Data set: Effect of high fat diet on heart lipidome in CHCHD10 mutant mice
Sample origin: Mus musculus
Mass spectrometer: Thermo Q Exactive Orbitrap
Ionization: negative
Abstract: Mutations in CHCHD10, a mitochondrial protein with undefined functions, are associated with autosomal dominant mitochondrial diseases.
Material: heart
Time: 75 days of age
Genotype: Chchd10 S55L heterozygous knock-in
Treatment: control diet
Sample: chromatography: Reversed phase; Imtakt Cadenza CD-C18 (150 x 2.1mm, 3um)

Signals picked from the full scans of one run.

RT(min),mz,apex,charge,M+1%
5.43,682.3338,6.7e4,-,-
5.43,646.2077,5.5e4,-,-
5.45,585.2566,4.4e5,1,30
5.45,596.3342,2.8e5,1,46
5.45,1001.5641,2.8e5,1,53
5.45,636.2532,2.5e5,1,37
5.45,598.2562,2.1e5,1,27
5.45,1025.5632,1.8e5,1,61
5.45,630.2362,1.5e5,-,-
5.45,1023.5454,1.5e5,-,-
5.45,584.2382,1.4e5,-,-
5.45,620.2364,1.0e5,1,37
5.45,698.2237,1.0e5,-,-
5.45,1047.5465,9.9e4,1,67
5.45,518.2497,7.5e4,-,-
5.45,704.2400,7.3e4,-,-
5.45,601.2301,6.3e4,-,-
5.47,558.2370,1.0e5,-,-
5.47,367.2156,1.0e5,-,-
5.47,652.2271,6.4e4,-,-
5.47,653.2429,5.3e4,-,-
5.48,665.2920,1.2e5,-,-
5.52,653.3015,3.4e5,1,47
5.52,267.1964,1.2e5,-,-
5.52,999.5445,5.8e4,-,-
5.54,387.2151,5.3e5,1,23
5.54,953.5641,2.9e5,1,47
5.54,612.2528,2.0e5,-,-
5.54,639.2775,1.6e5,1,44
5.54,574.2555,1.6e5,-,-
5.54,355.2041,1.6e5,-,-
5.54,975.5444,1.4e5,1,49
5.54,560.2387,1.3e5,-,-
5.54,1090.6202,1.2e5,-,-
5.54,1100.6540,1.1e5,-,-
5.54,455.2027,8.7e4,-,-
5.54,1131.5864,8.1e4,-,-
5.54,624.2089,6.3e4,-,-
5.54,419.1528,5.3e4,-,-
5.54,1168.6373,5.2e4,-,-
5.54,784.2666,5.2e4,-,-
5.56,1083.6630,5.7e5,1,47
5.56,838.5603,4.7e5,1,54
5.56,301.2171,4.2e5,1,31
5.56,561.2563,3.8e5,1,30
5.56,505.3128,2.5e5,1,21
5.56,556.2983,1.9e5,-,-
5.56,1063.5982,1.8e5,1,51
5.56,606.2360,1.8e5,1,26
5.56,404.2053,1.7e5,1,16
5.56,460.1562,1.5e5,-,-
5.56,1151.6501,1.4e5,1,67
5.56,906.5484,1.4e5,1,45
5.56,596.2374,1.1e5,-,-
5.56,977.5626,1.0e5,1,54
5.56,534.2369,9.7e4,-,-
5.56,1080.5861,9.6e4,-,-
5.56,221.1544,8.6e4,-,-
5.56,844.5160,8.1e4,-,-
5.56,709.2555,7.9e4,-,-
5.56,643.3402,7.8e4,-,-
5.56,628.2271,6.3e4,-,-
5.56,624.2877,6.3e4,-,-
5.56,1079.5695,5.7e4,-,-
5.56,705.4094,5.6e4,-,-
5.58,483.2727,4.6e5,1,26
5.58,630.3413,2.4e5,-,-
5.58,496.2681,1.8e5,1,31
5.58,415.2252,1.6e5,1,30
5.58,701.3084,1.2e5,-,-
5.58,768.2933,1.0e5,-,-
5.58,1045.6249,9.5e4,1,49
5.58,464.1496,9.2e4,-,-
5.58,236.1052,9.0e4,-,-
5.58,265.1478,8.3e4,-,-
5.58,818.4951,7.6e4,-,-
5.58,411.2421,7.5e4,-,-
5.58,454.1218,7.2e4,-,-
5.58,345.2433,6.7e4,-,-
5.58,257.2272,5.8e4,-,-
5.58,608.3569,5.8e4,-,-
5.60,622.2870,1.1e5,-,-
5.60,552.3307,9.7e4,-,-
5.60,594.2811,8.0e4,-,-
5.60,294.1791,6.2e4,-,-
5.60,444.0927,6.0e4,-,-
5.60,816.4856,5.8e4,-,-
5.60,455.2683,5.2e4,-,-
5.62,528.2730,3.4e5,1,31
5.62,526.3147,2.3e5,1,27
5.62,858.5325,9.1e4,1,60
5.62,717.2950,7.0e4,-,-
5.62,583.3262,6.0e4,-,-
5.64,407.1874,1.2e5,1,28
5.66,885.5508,1.2e5,-,-
5.66,720.3041,8.0e4,-,-
5.66,1109.6786,5.6e4,1,73
5.68,362.2371,4.3e5,1,23
5.68,658.3342,4.0e5,1,40
5.68,665.2924,2.2e5,1,32
5.68,530.3246,1.3e5,1,26
5.68,580.3174,1.3e5,-,-
5.68,726.3221,1.2e5,1,45
5.68,559.3040,1.1e5,1,28
5.68,733.2784,7.1e4,-,-
5.70,801.9844,2.1e5,1,21
5.70,631.3366,1.4e5,1,17
5.70,784.9940,1.1e5,-,-
5.70,424.1776,9.8e4,-,-
5.70,642.3185,9.8e4,-,-
5.70,604.3182,8.4e4,1,57
5.70,750.3218,7.8e4,-,-
5.70,675.3272,6.5e4,1,39
5.72,682.3339,2.7e5,1,34
5.72,522.2837,1.4e5,1,23
5.72,1021.6279,8.7e4,1,72
5.72,554.3250,5.9e4,-,-
5.72,680.2409,5.7e4,-,-
5.72,639.2470,5.4e4,-,-
5.74,577.2761,3.3e5,1,31
5.74,594.2656,1.3e5,-,-
5.74,337.2055,9.5e4,1,31
5.74,629.2458,7.6e4,-,-
5.74,613.2562,5.6e4,-,-
5.74,986.5740,5.6e4,-,-
5.74,674.2241,5.6e4,-,-
5.74,576.2033,5.3e4,-,-
5.74,1028.6218,5.3e4,1,50
5.74,1008.5561,5.2e4,-,-
5.76,640.3622,3.5e5,1,41
5.76,321.2434,3.3e5,1,23
5.76,623.3201,3.0e5,1,39
5.76,504.2736,1.1e5,1,26
5.76,645.2638,9.9e4,1,27
5.76,554.2880,8.6e4,-,-
5.76,307.1949,7.1e4,-,-
5.76,643.3193,5.7e4,-,-
5.80,551.2606,3.7e5,1,22
5.80,568.2493,1.6e5,1,23
5.80,619.2479,1.1e5,-,-
5.80,250.1448,1.0e5,-,-
5.80,613.2311,5.9e4,-,-
5.80,593.3044,5.2e4,1,35
5.82,552.3310,1.0e5,1,23
5.84,388.2529,4.1e5,1,23
5.88,594.2822,5.7e5,1,33
5.88,662.2699,1.7e5,1,35
5.88,345.2435,1.6e5,1,23
5.88,255.2330,1.4e5,1,20
5.88,570.2816,1.4e5,-,-
5.88,243.1965,1.2e5,-,-
5.88,624.2709,9.0e4,1,34
5.88,444.3334,7.0e4,1,27
5.90,611.2727,2.0e5,1,34
5.90,656.2519,8.0e4,1,34
5.90,646.2522,7.8e4,-,-
5.90,584.2535,7.4e4,-,-
5.90,610.2556,6.7e4,-,-
5.90,1053.5951,5.8e4,-,-
5.91,1021.6277,9.8e4,1,41
5.93,608.3186,4.5e5,1,33
5.93,480.3099,1.6e5,1,28
5.93,676.3058,1.5e5,1,30
5.93,535.3044,1.3e5,1,29
5.93,592.3034,1.0e5,-,-
5.93,552.3099,1.0e5,1,31
5.93,558.3246,6.8e4,1,24
5.93,381.2319,5.5e4,-,-
5.93,598.2877,5.4e4,-,-
5.95,530.3022,1.2e5,-,-
5.95,464.2783,6.8e4,1,30
5.97,473.2827,3.5e5,1,30
5.99,489.2778,2.2e5,1,32
6.01,281.2485,3.3e5,1,21
6.01,470.3487,1.8e5,1,34
6.01,538.3361,8.7e4,1,30
6.01,684.3502,8.0e4,1,38
6.01,633.3537,5.2e4,-,-
6.05,585.3043,4.6e5,1,27
6.07,702.3212,5.2e5,1,29
6.07,624.3063,2.1e5,-,-
6.07,686.3050,1.6e5,1,37
6.07,554.2882,1.5e5,1,32
6.07,770.3086,1.4e5,-,-
6.07,718.2949,1.2e5,-,-
6.07,719.3114,1.1e5,-,-
6.07,409.2361,8.3e4,-,-
6.07,832.2793,8.0e4,-,-
6.07,1047.6415,6.9e4,-,-
6.07,754.2934,6.7e4,-,-
6.09,1087.6939,6.8e5,1,60
6.09,618.3179,4.7e5,1,36
6.09,650.3077,2.8e5,-,-
6.09,696.3042,2.7e5,1,39
6.09,1155.6802,2.4e5,1,72
6.09,764.2921,1.7e5,-,-
6.09,321.2433,1.6e5,1,21
6.09,714.2769,1.5e5,1,30
6.09,712.2761,1.3e5,-,-
6.09,1223.6698,1.3e5,1,45
6.09,711.2706,1.1e5,-,-
6.09,779.2602,6.1e4,-,-
6.09,680.3261,6.1e4,-,-
6.09,610.3726,6.0e4,-,-
6.11,649.3358,2.1e5,1,35
6.11,1197.6520,1.8e5,-,-
6.11,885.5502,1.1e5,-,-
6.11,690.2572,6.7e4,-,-
6.11,846.5329,5.4e4,-,-
6.13,1129.6650,5.8e5,1,57
6.13,692.9960,4.2e5,-,-
6.13,1078.6681,3.0e5,1,51
6.13,691.0002,2.0e5,-,-
6.13,1146.6534,1.5e5,1,42
6.13,694.9936,1.5e5,-,-
6.13,347.2588,1.3e5,-,-
6.13,1191.6344,1.1e5,-,-
6.13,299.2590,9.3e4,-,-
6.13,753.2416,8.3e4,1,52
6.15,670.2883,4.6e5,1,30
6.15,1557.0103,2.8e5,1,95
6.15,688.2608,2.5e5,-,-
6.15,1087.6329,2.3e5,1,48
6.15,1598.9776,2.0e5,-,-
6.15,1051.6501,1.4e5,-,-
6.15,255.2324,1.2e5,-,-
6.15,1113.6498,9.6e4,1,44
6.15,1095.6205,8.6e4,-,-
6.15,834.5313,7.8e4,-,-
6.15,435.2515,6.3e4,-,-
6.17,1052.6527,5.4e5,1,57
6.17,1530.9926,5.3e5,1,95
6.17,532.2979,4.2e5,1,33
6.17,624.2911,4.2e5,-,-
6.17,293.1757,2.8e5,-,-
6.17,1120.6371,2.6e5,1,46
6.17,1165.6199,2.3e5,1,49
6.17,584.3209,1.7e5,-,-
6.17,1119.6272,1.7e5,-,-
6.17,947.6102,1.3e5,-,-
6.17,1233.6053,1.3e5,-,-
6.17,1548.9853,1.1e5,-,-
6.17,540.6688,1.0e5,-,-
6.17,666.2761,9.9e4,-,-
6.19,1171.6387,4.1e5,1,43
6.19,625.3105,3.0e5,1,31
6.19,1025.6343,2.9e5,1,50
6.19,598.2881,2.8e5,1,38
6.19,660.2898,2.1e5,-,-
6.19,692.2801,1.9e5,-,-
6.19,685.2536,1.8e5,-,-
6.19,654.3106,1.8e5,-,-
6.19,686.2596,1.8e5,-,-
6.19,738.2763,1.7e5,1,29
6.19,1187.6127,1.1e5,1,102
6.19,1093.6204,1.0e5,-,-
6.19,584.3576,9.5e4,-,-
6.19,820.5160,8.3e4,-,-
6.19,727.2638,7.9e4,-,-
6.19,835.5350,7.8e4,-,-
6.19,677.2809,5.6e4,-,-
6.21,744.2933,1.9e5,-,-
6.21,523.3043,1.1e5,-,-
6.21,1023.6412,8.7e4,-,-
6.21,1134.5788,6.5e4,-,-
6.21,710.2439,5.8e4,-,-
6.21,708.2433,5.6e4,-,-
6.23,693.2947,1.2e5,-,-
6.23,580.3397,9.4e4,-,-
6.23,728.2748,6.9e4,-,-
6.23,325.2742,6.6e4,-,-
6.23,806.2640,6.0e4,-,-
6.25,269.2121,2.9e5,1,18
6.25,1136.7086,2.4e5,1,65
6.27,1068.7221,6.9e5,1,60
6.27,1204.6967,8.8e4,-,-
6.27,777.3519,7.6e4,-,-
6.27,1153.6966,7.0e4,-,-
6.27,288.2917,5.6e4,-,-
6.27,321.2101,5.2e4,-,-
6.28,563.3614,5.7e5,1,27
6.28,1101.7819,5.2e5,1,62
6.28,625.3615,3.2e5,1,38
6.28,709.3652,3.2e5,1,29
6.28,1169.7686,1.9e5,1,46
6.28,703.3496,1.9e5,1,43
6.28,1013.7303,1.6e5,1,57
6.28,658.3696,1.6e5,-,-
6.28,631.3488,1.3e5,1,44
6.28,1118.7732,9.1e4,-,-
6.28,693.3481,9.1e4,-,-
6.28,718.3194,7.0e4,-,-
6.28,571.3775,5.8e4,-,-
6.30,1006.6854,3.2e5,1,49
6.30,484.3311,3.1e5,-,-
6.30,657.3513,2.5e5,-,-
6.30,1087.6942,2.3e5,1,74
6.30,1162.7254,2.1e5,1,69
6.30,650.3068,1.5e5,-,-
6.30,719.3148,1.4e5,-,-
6.30,1085.7131,1.3e5,-,-
6.30,721.3205,1.3e5,-,-
6.30,1155.6824,1.2e5,-,-
6.30,566.3002,1.1e5,-,-
6.30,566.3092,1.1e5,-,-
6.30,640.3706,1.1e5,-,-
6.30,1230.7105,1.0e5,-,-
6.30,624.3062,9.9e4,-,-
6.30,725.3394,9.4e4,-,-
6.30,771.3365,8.6e4,-,-
6.30,1111.7265,8.4e4,-,-
6.30,497.2884,7.9e4,-,-
6.30,589.3741,7.1e4,-,-
6.30,770.3085,6.0e4,-,-
6.32,584.3388,1.8e5,1,12
6.32,610.3365,1.5e5,-,-
6.32,999.6418,1.5e5,1,63
6.32,566.3920,1.1e5,-,-
6.32,686.3035,8.3e4,-,-
6.32,660.3500,7.3e4,-,-
6.32,714.2773,6.2e4,-,-
6.32,1067.6312,6.2e4,-,-
6.34,599.3198,6.8e5,1,31
6.34,1466.9713,1.5e5,-,-
6.34,696.3035,1.4e5,-,-
6.34,606.3414,7.9e4,-,-
6.34,703.3229,7.1e4,-,-
6.36,980.6702,6.8e5,1,60
6.36,947.6107,2.3e5,1,45
6.36,1041.6137,2.1e5,1,46
6.36,1048.6576,1.6e5,1,72
6.36,593.2067,1.3e5,-,-
6.36,255.2322,1.2e5,-,-
6.36,1065.6469,9.3e4,-,-
6.36,577.1429,8.9e4,-,-
6.36,553.2297,8.2e4,-,-
6.36,548.3010,6.5e4,-,-
6.36,644.3050,6.3e4,-,-
6.36,1116.6444,6.1e4,1,73
6.38,550.2558,2.8e5,1,23
6.38,582.2361,2.2e5,1,31
6.38,650.2237,1.7e5,1,27
6.38,656.2405,1.4e5,1,43
6.38,552.2032,1.0e5,1,29
6.38,995.5334,9.4e4,1,60
6.38,1058.6028,8.0e4,-,-
6.38,1109.6006,7.6e4,-,-
6.38,600.2083,7.3e4,-,-
6.38,1015.5985,6.8e4,-,-
6.38,516.2485,6.2e4,-,-
6.38,718.2111,5.6e4,-,-
6.40,588.2531,5.2e5,1,23
6.40,927.5463,4.6e5,1,42
6.40,510.2367,2.1e5,1,30
6.40,536.2377,2.0e5,-,-
6.40,605.2449,1.4e5,-,-
6.40,604.2269,1.3e5,-,-
6.40,1012.5223,7.1e4,-,-
6.40,672.2145,6.4e4,-,-
6.40,640.2247,5.9e4,-,-
6.40,622.1916,5.3e4,-,-
6.42,572.2378,1.7e5,-,-
6.44,295.2276,2.6e5,1,17
6.44,409.3072,5.3e4,-,-
6.46,938.6239,4.8e5,1,47
6.46,608.3569,3.7e5,1,30
6.46,960.6051,2.8e5,1,43
6.46,625.3348,7.6e4,-,-
6.46,574.3169,7.2e4,-,-
6.48,393.2412,2.9e5,1,20
6.48,1006.6859,2.6e5,1,56
6.48,931.5798,1.9e5,1,51
6.48,582.3414,1.6e5,-,-
6.48,489.2767,1.4e5,1,39
6.48,586.2895,8.5e4,-,-
6.48,1074.6729,8.1e4,-,-
6.48,705.2749,6.6e4,-,-
6.48,531.3465,6.4e4,-,-
6.48,1091.6438,6.3e4,-,-
6.48,611.2835,5.8e4,-,-
6.48,664.4197,5.7e4,-,-
6.48,954.5646,5.4e4,-,-
6.50,993.6649,5.3e5,1,65
6.50,621.3126,5.3e5,1,27
6.50,401.0863,3.7e5,1,15
6.50,615.2955,3.2e5,1,39
6.50,583.3149,3.1e5,1,40
6.50,569.2968,2.1e5,-,-
6.50,605.2970,2.0e5,-,-
6.50,543.2961,1.9e5,1,30
6.50,637.2862,1.5e5,-,-
6.50,1061.6505,1.4e5,-,-
6.50,552.3184,1.4e5,-,-
6.50,689.2998,1.3e5,-,-
6.50,1013.7292,1.2e5,1,47
6.50,585.2620,1.1e5,1,37
6.50,992.6592,9.8e4,-,-
6.50,288.2918,8.0e4,-,-
6.50,631.2609,7.4e4,-,-
6.50,549.3076,7.0e4,-,-
